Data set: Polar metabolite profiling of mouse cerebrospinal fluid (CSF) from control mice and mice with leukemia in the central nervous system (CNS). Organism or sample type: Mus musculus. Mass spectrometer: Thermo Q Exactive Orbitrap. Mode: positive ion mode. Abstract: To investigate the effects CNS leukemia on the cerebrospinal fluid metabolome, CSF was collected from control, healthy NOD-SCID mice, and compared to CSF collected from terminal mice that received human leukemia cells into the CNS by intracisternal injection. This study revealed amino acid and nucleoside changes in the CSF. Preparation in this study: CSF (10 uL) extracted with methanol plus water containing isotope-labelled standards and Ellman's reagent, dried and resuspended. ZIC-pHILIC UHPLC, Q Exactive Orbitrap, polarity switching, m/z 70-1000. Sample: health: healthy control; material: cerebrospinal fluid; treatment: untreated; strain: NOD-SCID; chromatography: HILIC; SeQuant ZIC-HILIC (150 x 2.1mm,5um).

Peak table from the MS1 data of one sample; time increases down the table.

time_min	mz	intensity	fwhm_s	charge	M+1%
7.70	258.075	4.1e5	14	-	-
7.70	178.107	3.1e5	11	-	-
7.73	106.082	4.4e5	10	-	-
7.73	149.023	4.1e5	52	-	-
7.73	193.116	3.6e5	22	-	-
7.73	334.197	2.9e5	13	-	-
7.75	122.096	8.1e5	14	-	-
7.75	225.086	5.2e5	92	-	-
7.75	398.176	5.1e5	14	-	-
7.75	162.118	5.0e5	11	-	-
7.78	585.359	6.7e5	13	-	-
7.78	143.118	5.7e5	21	-	-
7.78	106.090	5.2e5	14	-	-
7.78	228.098	4.5e5	25	-	-
7.78	345.080	4.3e5	48	-	-
7.78	341.217	4.3e5	19	-	-
7.78	392.287	4.2e5	57	-	-
7.78	177.087	3.6e5	11	-	-
7.78	107.083	3.5e5	17	-	-
7.78	506.281	3.4e5	10	-	-
7.81	75.100	2.1e6	78	-	-
7.81	102.128	1.9e6	78	-	-
7.81	372.212	1.3e6	13	-	-
7.81	257.160	1.2e6	19	-	-
7.81	580.068	7.9e5	14	-	-
7.81	268.165	5.7e5	14	-	-
7.81	208.060	4.5e5	37	-	-
7.81	293.105	3.2e5	22	-	-
7.83	192.113	2.9e6	27	-	-
7.83	308.133	2.2e6	25	-	-
7.83	143.034	1.6e6	16	-	-
7.83	277.102	1.3e6	19	-	-
7.83	188.074	5.7e5	25	-	-
7.83	333.722	3.3e5	25	-	-
7.83	135.055	3.1e5	10	-	-
7.83	109.076	3.0e5	27	-	-
7.86	162.119	7.4e5	11	-	-
7.86	318.117	6.2e5	35	-	-
7.86	89.034	5.5e5	11	-	-
7.86	406.254	4.5e5	25	-	-
7.86	140.126	3.4e5	24	-	-
7.89	333.213	1.9e6	32	1	33
7.89	130.159	8.4e5	82	-	-
7.89	467.296	7.5e5	24	-	-
7.89	172.133	6.0e5	68	-	-
7.89	246.144	5.4e5	6	-	-
7.89	254.123	5.0e5	22	-	-
7.89	217.154	4.9e5	19	-	-
7.89	139.119	4.0e5	38	-	-
7.89	127.086	3.4e5	21	-	-
7.89	266.149	3.3e5	19	-	-
7.89	162.057	2.4e5	8	-	-
7.89	201.050	2.3e5	10	-	-
7.91	146.117	2.6e6	17	-	-
7.91	126.102	1.4e6	17	-	-
7.91	288.155	1.4e6	25	-	-
7.91	144.982	1.4e6	49	-	-
7.91	210.097	1.3e6	21	-	-
7.91	170.081	7.2e5	90	-	-
7.91	601.354	5.4e5	8	-	-
7.91	359.228	4.9e5	29	-	-
7.91	253.160	4.4e5	21	-	-
7.91	345.165	4.1e5	10	-	-
7.91	244.129	3.7e5	24	-	-
7.91	209.092	3.7e5	21	-	-
7.91	246.108	3.6e5	14	-	-
7.91	232.129	3.5e5	24	-	-
7.91	168.069	3.0e5	19	-	-
7.94	324.202	1.3e6	16	-	-
7.94	144.102	7.3e5	17	-	-
7.94	112.112	4.1e5	59	-	-
7.94	141.102	3.4e5	14	-	-
7.94	432.031	3.2e5	17	-	-
7.94	210.196	2.4e5	13	-	-
7.97	116.107	1.3e6	24	-	-
7.97	236.014	8.5e5	14	-	-
7.97	310.130	4.4e5	16	-	-
7.97	226.118	3.9e5	38	-	-
7.97	195.076	3.4e5	35	-	-
7.97	125.107	3.3e5	43	-	-
7.97	289.139	3.0e5	10	-	-
7.97	231.133	3.0e5	11	-	-
7.97	239.066	2.8e5	27	-	-
7.99	307.149	3.9e5	25	-	-
7.99	509.280	3.6e5	10	-	-
7.99	279.090	3.2e5	19	-	-
7.99	282.060	2.7e5	8	-	-
8.02	295.113	2.3e6	13	-	-
8.02	388.207	1.9e6	14	1	20
8.02	224.083	1.1e6	70	-	-
8.02	433.264	6.5e5	11	-	-
8.02	129.102	5.0e5	40	-	-
8.02	269.113	5.0e5	46	-	-
8.02	218.102	4.3e5	49	-	-
8.02	445.228	4.1e5	8	-	-
8.02	629.008	4.1e5	17	-	-
8.02	218.085	2.7e5	25	-	-
8.04	399.757	8.3e5	19	2	45
8.04	346.196	5.6e5	14	-	-
8.04	430.265	5.5e5	37	-	-
8.04	74.098	5.2e5	35	-	-
8.04	290.159	4.5e5	24	-	-
8.04	324.155	3.8e5	30	-	-
8.04	236.055	3.2e5	19	-	-
8.04	303.165	3.1e5	22	-	-
8.04	152.118	2.8e5	19	-	-
8.04	117.138	2.5e5	16	-	-
8.07	238.657	1.7e6	16	2	26
8.07	212.139	1.6e6	30	-	-
8.07	203.139	1.6e6	27	-	-
8.07	491.270	1.0e6	14	-	-
8.07	136.097	9.3e5	16	-	-
8.07	198.123	6.1e5	19	-	-
8.07	407.754	5.6e5	14	-	-
8.07	296.072	5.3e5	29	-	-
8.07	289.175	4.3e5	35	-	-
8.07	293.133	3.6e5	29	-	-
8.07	321.109	3.0e5	11	-	-
8.07	139.018	2.6e5	8	-	-
8.10	254.065	7.1e5	24	-	-
8.10	285.688	5.2e5	32	-	-
8.10	164.067	5.1e5	51	-	-
8.10	339.139	4.3e5	24	-	-
8.10	228.195	4.0e5	52	-	-
8.10	283.181	3.6e5	24	-	-
8.10	74.098	2.5e5	11	-	-
8.10	89.071	2.5e5	32	-	-
8.10	295.084	2.2e5	13	-	-
8.12	288.191	2.3e6	38	1	14
8.12	317.170	1.5e6	11	-	-
8.12	190.034	5.3e5	38	-	-
8.12	474.255	3.6e5	13	-	-
8.15	230.149	2.9e6	36	1	13
8.15	274.103	2.8e6	14	1	10
8.15	156.029	2.3e6	35	-	-
8.15	243.097	1.8e6	24	-	-
8.15	262.128	1.1e6	17	-	-
8.15	302.086	1.0e6	41	-	-
8.15	329.061	8.5e5	8	-	-
8.15	378.222	8.4e5	13	-	-
8.15	127.039	8.1e5	17	-	-
8.15	398.129	8.0e5	14	-	-
8.15	335.180	7.4e5	21	-	-
8.15	389.118	7.2e5	16	-	-
8.15	230.113	7.1e5	33	-	-
8.15	104.102	6.7e5	17	-	-
8.15	284.196	6.1e5	40	-	-
8.15	208.045	5.8e5	43	-	-
8.15	258.108	5.4e5	17	-	-
8.15	194.066	5.2e5	11	-	-
8.15	267.167	5.0e5	10	-	-
8.15	246.060	5.0e5	29	-	-
8.15	379.254	5.0e5	32	-	-
8.15	112.076	4.5e5	30	-	-
8.15	226.080	4.0e5	22	-	-
8.15	182.165	3.8e5	62	-	-
8.15	380.090	3.6e5	30	-	-
8.15	313.102	3.2e5	30	-	-
8.15	158.092	3.1e5	17	-	-
8.15	329.133	3.0e5	33	-	-
8.15	622.327	2.7e5	8	-	-
8.18	316.102	1.3e6	22	-	-
8.18	302.170	1.1e6	22	-	-
8.18	408.179	8.3e5	21	-	-
8.18	198.076	5.8e5	59	-	-
8.18	287.519	5.3e5	11	-	-
8.18	214.155	4.6e5	27	-	-
8.18	157.049	3.7e5	14	-	-
8.18	449.223	3.7e5	17	-	-
8.18	317.048	3.4e5	8	-	-
8.18	205.081	3.1e5	19	-	-
8.18	212.212	3.1e5	30	-	-
8.18	248.123	3.0e5	19	-	-
8.18	175.079	3.0e5	13	-	-
8.18	140.034	2.5e5	29	-	-
8.20	190.131	1.9e6	22	2	19
8.20	251.173	1.0e6	13	-	-
8.20	253.102	5.9e5	27	-	-
8.20	258.096	5.7e5	44	-	-
8.20	194.056	4.7e5	13	-	-
8.20	393.149	2.9e5	29	-	-
8.23	236.076	3.0e6	16	-	-
8.23	368.154	2.5e5	10	-	-
8.26	307.095	5.4e5	10	-	-
8.26	277.089	4.8e5	13	-	-
8.26	300.863	4.7e5	30	3	64
8.26	284.075	2.7e5	19	-	-
8.26	272.133	2.1e5	11	-	-
8.28	261.107	3.0e6	17	1	15
8.28	240.107	1.7e6	16	-	-
8.28	237.108	4.2e5	25	-	-
8.28	354.139	3.6e5	29	-	-
8.28	312.091	3.0e5	24	-	-
8.28	124.039	2.9e5	24	-	-
8.28	218.113	2.7e5	24	-	-
8.31	301.102	2.7e6	21	-	-
8.31	104.111	1.6e6	16	-	-
8.31	300.164	1.6e6	17	-	-
8.31	258.144	1.1e6	22	-	-
8.31	328.105	1.1e6	11	-	-
8.31	271.092	8.8e5	51	-	-
8.31	104.111	6.7e5	16	-	-
8.31	299.123	5.8e5	41	-	-
8.31	149.026	5.8e5	10	-	-
8.31	286.103	5.7e5	10	-	-
8.31	92.070	5.1e5	16	-	-
8.31	359.107	4.9e5	40	-	-
8.34	172.067	2.3e6	11	-	-
8.34	224.076	1.8e6	11	-	-
8.34	104.110	1.4e6	13	-	-
8.34	380.238	9.3e5	16	-	-
8.34	306.117	7.6e5	71	-	-
8.34	123.040	7.0e5	52	-	-
8.34	275.159	4.2e5	13	-	-
8.34	250.105	2.7e5	8	-	-
8.36	284.133	2.1e6	19	-	-
8.36	342.201	1.9e6	13	1	15
8.36	353.222	1.6e6	27	-	-
8.36	105.104	8.7e5	16	-	-
8.36	297.196	6.2e5	13	-	-
8.36	247.128	5.8e5	22	-	-
8.36	104.078	5.8e5	19	-	-
8.36	170.044	5.2e5	49	-	-
8.36	318.201	4.0e5	33	-	-
8.36	290.123	3.8e5	11	-	-
8.36	114.111	3.5e5	51	-	-
8.36	253.111	2.8e5	13	-	-
8.36	279.090	2.7e5	8	-	-
8.39	331.545	1.4e6	14	3	39
8.39	197.147	8.9e5	24	-	-
8.39	338.144	6.9e5	21	-	-
8.39	378.138	5.6e5	13	-	-
8.39	112.087	5.2e5	17	-	-
8.39	157.133	4.5e5	56	-	-
8.39	316.063	4.0e5	21	-	-
8.39	315.069	3.6e5	16	-	-
8.39	202.180	3.6e5	62	-	-
8.39	340.123	3.4e5	29	-	-
8.39	253.175	2.7e5	8	-	-
8.41	265.111	2.2e6	30	-	-
8.41	203.055	1.4e6	8	-	-
8.41	266.123	5.7e5	17	-	-
8.41	289.139	4.4e5	30	-	-
8.41	210.123	3.8e5	14	-	-
8.41	226.080	3.3e5	8	-	-
8.41	371.228	2.8e5	6	-	-
8.44	174.087	2.3e6	16	-	-
8.44	417.233	1.4e6	17	-	-
8.44	344.217	8.6e5	21	-	-
8.44	211.107	7.2e5	22	-	-
8.44	247.139	6.6e5	14	-	-
8.44	203.079	6.5e5	13	-	-
8.44	186.052	6.2e5	13	-	-
8.44	353.724	6.1e5	36	-	-
8.44	257.112	5.5e5	24	-	-
8.44	272.160	5.5e5	16	-	-
8.44	243.047	5.4e5	16	-	-
8.44	212.212	4.5e5	10	-	-
8.44	176.128	3.6e5	6	-	-
8.44	140.126	2.9e5	10	-	-
8.44	384.091	2.8e5	19	-	-
8.47	121.039	2.9e6	16	-	-
8.47	109.039	1.1e6	13	-	-
8.47	262.840	1.1e6	13	3	48
8.47	247.057	1.0e6	10	-	-
8.47	393.757	9.9e5	19	2	56
8.47	201.639	9.5e5	19	-	-
8.47	347.088	8.0e5	13	-	-
8.47	375.082	4.3e5	8	-	-
8.47	208.060	3.4e5	8	-	-
8.49	203.058	1.3e6	10	-	-
8.49	235.128	6.9e5	16	-	-
8.49	185.045	6.0e5	32	-	-
8.49	202.990	4.6e5	6	-	-
8.49	336.128	3.9e5	44	-	-
8.49	221.065	3.2e5	10	-	-
8.52	204.063	1.7e6	14	-	-
8.52	565.998	7.0e5	17	-	-
8.55	294.081	2.4e6	52	-	-
8.55	123.055	1.7e6	24	-	-
8.55	309.128	1.2e6	14	-	-
8.55	149.034	1.2e6	16	-	-
8.55	127.050	9.5e5	27	-	-
8.55	289.102	7.5e5	30	-	-
8.55	157.097	7.2e5	22	-	-
8.55	344.181	5.0e5	13	-	-
8.55	287.123	4.8e5	27	-	-
8.55	216.050	4.8e5	14	-	-
8.55	268.081	4.4e5	16	-	-
8.55	420.113	4.2e5	17	-	-
8.55	414.102	4.2e5	17	-	-
8.55	356.097	3.7e5	16	-	-
8.57	298.093	2.9e6	13	-	-
8.57	319.004	2.6e6	11	-	-
8.57	199.071	2.2e6	11	-	-
8.57	114.055	1.9e6	73	-	-
8.57	160.060	1.9e6	24	-	-
8.57	323.011	1.5e6	13	-	-
8.57	276.071	1.4e6	49	-	-
8.57	158.045	1.4e6	62	-	-
8.57	320.097	1.3e6	19	-	-
8.57	86.096	1.3e6	19	-	-
8.57	181.060	1.2e6	11	-	-
8.57	245.076	1.1e6	55	-	-
8.57	196.060	1.1e6	44	-	-
8.57	286.091	9.9e5	40	-	-
8.57	305.097	8.8e5	21	-	-
8.57	72.044	6.8e5	35	-	-
8.57	331.113	6.8e5	29	-	-
8.57	299.086	6.5e5	25	-	-
8.57	187.060	6.3e5	21	-	-
8.57	286.055	6.1e5	9	-	-
8.57	239.066	5.4e5	22	-	-
8.57	119.081	5.4e5	27	-	-
8.57	297.098	5.2e5	21	-	-
8.57	263.024	5.2e5	11	-	-
8.57	331.149	5.0e5	9	-	-
8.57	98.096	4.7e5	68	-	-
8.57	251.173	4.5e5	10	-	-
8.57	335.107	4.4e5	14	-	-
8.57	124.039	4.4e5	10	-	-
8.57	231.133	4.1e5	29	-	-
8.57	193.090	4.1e5	6	-	-
8.57	282.060	3.9e5	13	-	-
8.57	316.113	3.4e5	21	-	-
8.60	275.087	2.5e6	22	-	-
8.60	270.118	2.2e6	10	-	-
8.60	141.066	2.1e6	22	-	-
8.60	230.065	2.0e6	27	-	-
8.60	262.128	1.8e6	13	-	-
8.60	143.045	1.8e6	10	-	-
8.60	183.076	1.8e6	19	-	-
8.60	207.097	1.7e6	27	-	-
8.60	314.053	8.5e5	10	-	-
8.60	263.123	6.3e5	63	-	-
8.60	233.149	6.1e5	6	-	-
8.60	404.117	5.0e5	57	-	-
8.60	120.070	5.0e5	14	-	-
8.63	174.076	3.0e6	22	-	-
8.63	172.060	3.0e6	43	-	-
8.63	257.076	2.6e6	30	-	-
8.63	216.086	2.1e6	38	-	-
8.63	168.065	2.0e6	16	-	-
8.63	326.088	1.6e6	19	-	-
8.63	244.081	1.5e6	29	-	-
8.63	334.112	1.4e6	67	-	-
8.63	260.160	1.0e6	27	-	-
8.63	275.123	9.5e5	38	-	-
8.63	364.123	9.4e5	24	-	-
8.63	285.107	7.9e5	32	-	-
8.63	291.154	7.3e5	9	-	-
8.63	303.118	6.7e5	46	-	-
8.63	342.048	6.2e5	8	-	-
8.63	287.075	6.2e5	40	-	-
8.63	329.097	5.9e5	19	-	-
8.63	315.118	4.3e5	24	-	-
8.65	262.091	2.8e6	30	-	-
8.65	264.107	2.5e6	25	-	-
8.65	156.065	1.5e6	89	-	-
8.65	276.107	1.3e6	16	-	-
8.65	363.091	1.3e6	21	-	-
8.65	278.124	1.3e6	17	-	-
8.65	392.118	1.2e6	46	-	-
8.65	184.108	1.2e6	24	-	-
8.65	223.092	1.1e6	16	-	-
8.65	153.066	9.5e5	27	-	-
8.65	103.039	9.3e5	16	-	-
8.65	352.123	8.8e5	57	-	-
8.65	278.178	8.4e5	17	-	-
8.65	166.097	6.9e5	27	-	-
8.65	374.107	6.4e5	36	-	-
8.65	322.076	6.0e5	67	-	-
8.65	241.081	5.8e5	22	-	-
8.65	346.196	5.5e5	9	-	-
8.65	346.123	4.9e5	13	-	-
8.65	342.081	4.7e5	36	-	-
8.65	333.128	4.6e5	43	-	-
8.65	279.090	4.4e5	17	-	-
8.65	182.092	4.3e5	8	-	-
8.65	406.133	3.9e5	40	-	-
8.65	347.107	3.2e5	11	-	-
8.68	306.201	2.5e6	16	-	-
8.68	257.065	2.0e6	11	-	-
8.68	86.060	1.7e6	35	-	-
8.68	224.112	1.3e6	16	-	-
8.68	354.082	1.1e6	16	-	-
8.68	95.060	9.6e5	38	-	-
8.68	188.055	8.6e5	21	-	-
8.68	150.055	8.5e5	29	-	-
8.68	87.044	8.4e5	19	-	-
8.68	270.108	7.1e5	10	-	-
8.68	349.075	5.9e5	16	-	-
8.68	140.070	5.8e5	21	-	-
8.68	165.066	5.6e5	33	-	-
8.68	127.086	5.5e5	17	-	-
8.68	340.725	4.7e5	29	-	-
8.68	333.092	4.2e5	13	-	-
8.71	294.117	2.6e6	13	-	-
8.71	156.029	2.5e6	17	-	-
8.71	173.055	2.3e6	22	-	-
